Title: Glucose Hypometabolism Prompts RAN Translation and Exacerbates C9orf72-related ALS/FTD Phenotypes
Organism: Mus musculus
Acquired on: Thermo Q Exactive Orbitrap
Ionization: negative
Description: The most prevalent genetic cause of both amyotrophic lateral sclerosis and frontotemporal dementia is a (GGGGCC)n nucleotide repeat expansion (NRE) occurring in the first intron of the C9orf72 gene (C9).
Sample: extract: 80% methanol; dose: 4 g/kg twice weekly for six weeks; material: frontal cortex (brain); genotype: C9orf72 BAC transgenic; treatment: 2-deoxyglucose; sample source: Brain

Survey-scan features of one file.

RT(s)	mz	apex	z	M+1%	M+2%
714	270.968	5.5e4	-	-	-
714	554.114	4.8e4	-	-	-
714	345.023	4.7e4	-	-	-
714	439.049	3.5e4	-	-	-
714	181.014	3.4e4	-	-	-
714	112.015	3.3e4	-	-	-
714	460.992	3.2e4	-	-	-
714	157.006	2.8e4	-	-	-
715	459.031	2.7e5	-	-	-
715	211.001	1.9e5	-	-	-
715	199.170	4.3e4	-	-	-
715	605.193	2.9e4	-	-	-
715	245.043	2.9e4	-	-	-
716	350.073	2.6e5	-	-	-
716	99.006	2.4e5	-	-	-
716	281.045	1.7e5	-	-	-
716	311.015	8.6e4	-	-	-
716	364.052	7.6e4	-	-	-
716	665.214	7.5e4	-	-	-
716	125.900	6.3e4	-	-	-
716	165.067	5.5e4	-	-	-
716	233.078	4.7e4	-	-	-
716	132.982	4.3e4	-	-	-
716	157.062	4.2e4	-	-	-
717	415.041	1.4e5	-	-	-
717	123.056	8.7e4	-	-	-
717	127.004	7.1e4	-	-	-
719	221.060	1.1e5	-	-	-
719	473.046	9.7e4	-	-	-
719	368.036	5.2e4	-	-	-
720	384.047	7.6e4	-	-	-
720	96.987	3.3e4	-	-	-
721	426.042	1.2e5	-	-	-
721	253.050	1.2e5	-	-	-
722	71.014	2.9e5	-	-	-
722	255.233	1.6e5	-	-	-
722	440.057	1.2e5	-	-	-
722	164.071	9.6e4	-	-	-
723	196.022	2.0e5	-	-	-
723	169.087	1.4e5	-	-	-
